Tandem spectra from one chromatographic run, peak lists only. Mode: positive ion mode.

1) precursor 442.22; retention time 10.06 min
{"peak_mz": [176.0923,178.1264,220.1118,221.0925,248.1789,262.1137,263.0686,288.2451,334.1815,335.3238,336.2909,350.1021,378.1755,379.2414,380.1909,381.2516,397.1060,398.1194,399.1969,406.0972,407.0263,410.1110,411.2331,412.1924,413.2425,423.2038,424.1862,425.1243],
 "rel_int": [0.13,0.12,0.45,0.17,0.08,0.08,0.09,0.06,0.22,0.15,0.06,0.08,0.08,0.43,1.00,0.24,0.08,0.15,0.08,0.09,0.09,0.08,0.22,0.61,0.14,0.22,0.85,0.27]}

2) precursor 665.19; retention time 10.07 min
{"peak_mz": [456.2142,463.4397,493.1927,532.4233,538.8798,540.4597,569.0717,585.2037,593.2666,602.2670,603.2919,605.1006,611.3776,612.0730,619.2548,620.3421,621.2522,625.3640,628.3088,629.1090,629.8579,632.2118,633.0103,646.2463,647.1657,648.0752,651.1702,655.7255],
 "rel_int": [0.03,0.05,0.04,0.04,0.03,0.04,0.04,0.06,0.07,0.04,0.12,0.04,0.05,0.04,0.11,0.16,0.20,0.04,0.08,0.16,0.14,0.05,0.04,0.44,1.00,0.18,0.04,0.06]}

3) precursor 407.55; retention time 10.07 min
{"peak_mz": [273.1354,274.0995,281.1457,292.1273,307.1558,308.0237,318.1095,321.0810,327.2463,328.2853,344.1451,345.1079,346.2975,347.2400,348.1816,358.1693,361.0845,362.1804,363.1000,364.0992,365.1368,371.1993,372.1807,374.9876,379.2386,389.1484,390.1045,398.1400],
 "rel_int": [0.17,0.04,0.04,0.04,0.04,0.04,0.04,0.04,0.03,0.04,0.47,0.06,0.06,0.04,0.04,0.03,0.11,0.13,0.15,0.07,0.03,0.09,0.15,0.04,0.04,1.00,0.63,0.04]}

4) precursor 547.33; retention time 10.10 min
{"peak_mz": [177.0929,221.1521,265.1063,267.1561,309.2007,353.1844,376.3832,389.1295,415.0129,459.1948,474.8504,483.1230,485.2018,487.3011,500.9762,502.2439,503.1692,504.1870,510.0284,511.1024,512.2540,520.1881,528.1620,529.0740,530.0662,537.6588,538.2014,538.7204],
 "rel_int": [0.10,0.04,0.11,0.05,0.04,0.06,0.05,0.04,0.06,0.13,0.05,0.04,0.07,0.08,0.04,0.10,0.25,0.09,0.04,0.18,0.10,0.04,0.11,1.00,0.65,0.06,0.04,0.04]}

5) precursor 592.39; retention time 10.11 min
{"peak_mz": [176.9499,265.0677,309.1918,352.6915,416.9381,459.4892,464.2534,503.2579,512.2739,520.9547,529.1578,530.1324,531.1208,534.5540,538.1568,546.3000,547.2271,548.2844,549.2649,556.3441,557.1706,560.1235,561.4131,574.1711,575.1670,576.1630,582.9046,583.7814],
 "rel_int": [0.03,0.05,0.03,0.03,0.04,0.06,0.04,0.06,0.05,0.06,0.04,0.08,0.03,0.04,0.05,0.08,1.00,0.18,0.09,0.09,0.08,0.05,0.03,0.78,0.34,0.04,0.10,0.04]}

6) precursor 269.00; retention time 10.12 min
{"peak_mz": [94.9935,123.0020,140.9862,156.0788,175.1985,180.2114,181.0553,192.1739,193.0731,195.0335,205.1366,206.1258,206.9735,209.2391,210.0904,212.1527,213.2060,222.1708,223.1285,224.1270,225.1691,227.1036,233.1589,234.1109,241.1118,250.1566,251.0355,252.1092],
 "rel_int": [0.08,0.11,1.00,0.03,0.04,0.24,0.05,0.03,0.04,0.06,0.04,0.05,0.04,0.04,0.05,0.03,0.07,0.08,0.16,0.05,0.14,0.08,0.12,0.05,0.09,0.50,0.91,0.08]}

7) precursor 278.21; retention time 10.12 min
{"peak_mz": [95.1004,118.9444,133.0807,135.0852,146.9664,153.0314,159.0571,167.0547,173.0662,187.0767,191.0948,201.0558,205.0443,208.1188,215.0737,218.0580,225.1608,232.0926,233.1495,234.0351,235.1330,242.1734,243.1482,246.0984,249.1182,250.1183,260.1087,261.0881],
 "rel_int": [0.04,0.06,0.07,0.05,0.13,0.14,0.05,0.09,0.06,0.10,0.10,0.38,0.10,0.04,0.19,0.06,0.16,0.13,0.05,0.12,0.11,0.07,0.24,0.05,0.32,0.04,1.00,0.60]}

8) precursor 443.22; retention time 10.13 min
{"peak_mz": [220.0811,221.1522,263.1792,312.1539,334.1768,335.2723,336.1482,379.2140,380.1361,381.2102,382.2328,383.1436,394.2045,397.1737,398.1248,399.2215,400.1466,406.3374,407.1766,411.1921,412.1871,413.2377,414.2291,415.2955,424.2619,425.1574,426.1147,434.8233],
 "rel_int": [0.19,0.12,0.06,0.04,0.12,0.10,0.05,0.05,0.65,0.41,0.10,0.06,0.05,0.11,0.29,0.18,0.08,0.04,0.15,0.05,0.40,0.17,0.06,0.05,0.30,1.00,0.33,0.04]}

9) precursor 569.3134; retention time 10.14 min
{"peak_mz": [342.1446,438.3006,489.2155,490.2509,497.5892,505.0498,507.2880,508.4737,510.1524,515.2389,516.2814,522.6487,523.1915,524.2708,525.2357,526.1562,530.1777,530.8776,532.5025,533.1185,534.2118,537.0497,546.6006,550.3362,551.1039,552.1576,559.1936,560.5452],
 "rel_int": [0.02,0.02,0.04,0.04,0.04,0.03,0.05,0.03,0.02,0.03,0.03,0.05,0.04,0.03,0.14,0.07,0.02,0.02,0.04,0.14,0.05,0.09,0.03,0.14,1.00,0.33,0.02,0.06]}

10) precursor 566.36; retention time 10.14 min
{"peak_mz": [248.1056,355.1576,476.0715,477.1407,478.0826,486.0584,486.7051,504.0963,505.0938,506.1212,512.8344,520.0602,522.2363,523.2775,529.3516,530.2780,531.2178,534.1303,535.1526,538.9723,543.7440,547.1716,547.6917,548.2214,549.2113,556.6298,557.1869,557.7920],
 "rel_int": [0.01,0.01,0.01,0.02,0.02,0.04,0.01,0.06,0.03,0.03,0.05,0.04,0.11,0.03,0.02,0.10,0.04,0.04,0.02,0.01,0.02,0.03,0.14,1.00,0.56,0.03,0.04,0.01]}

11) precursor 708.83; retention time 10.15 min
{"peak_mz": [412.9233,416.3581,581.2090,592.0960,610.9740,629.1720,630.1157,645.3419,646.2864,647.2114,648.1387,649.1733,650.7003,654.2988,655.0714,663.0239,664.1183,665.4330,672.0493,672.9879,673.6591,680.3311,689.6385,690.1566,691.1760,692.3708,699.2088,699.8209],
 "rel_int": [0.06,0.04,0.03,0.04,0.04,0.09,0.04,0.03,0.10,0.05,0.03,0.04,0.03,0.04,0.04,0.08,0.06,0.09,0.20,0.09,0.05,0.05,0.06,1.00,0.83,0.03,0.11,0.10]}

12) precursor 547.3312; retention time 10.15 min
{"peak_mz": [221.0160,282.0653,371.2072,386.1529,421.3394,448.1486,466.4122,483.8952,486.2308,487.3487,488.1167,489.1059,494.2867,495.0484,502.0315,503.1568,504.1202,505.1415,506.9608,512.1437,513.0520,516.2167,529.3057,530.1874,531.1648,532.1725,538.7479,539.5442],
 "rel_int": [0.03,0.03,0.04,0.03,0.03,0.03,0.03,0.05,0.08,0.03,0.03,0.03,0.03,0.03,0.05,0.08,0.15,0.04,0.03,0.15,0.14,0.04,0.04,1.00,0.58,0.03,0.05,0.07]}

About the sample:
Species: Ircinia campana
MS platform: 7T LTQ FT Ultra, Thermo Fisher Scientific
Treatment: inhalant reef water
Setting: near-shore hard bottom reef
Method: reverse phase LC, positive ESI, FT-ICR
Material: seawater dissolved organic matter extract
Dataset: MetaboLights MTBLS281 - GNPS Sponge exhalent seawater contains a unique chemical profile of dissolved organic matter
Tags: Coral reef sea water
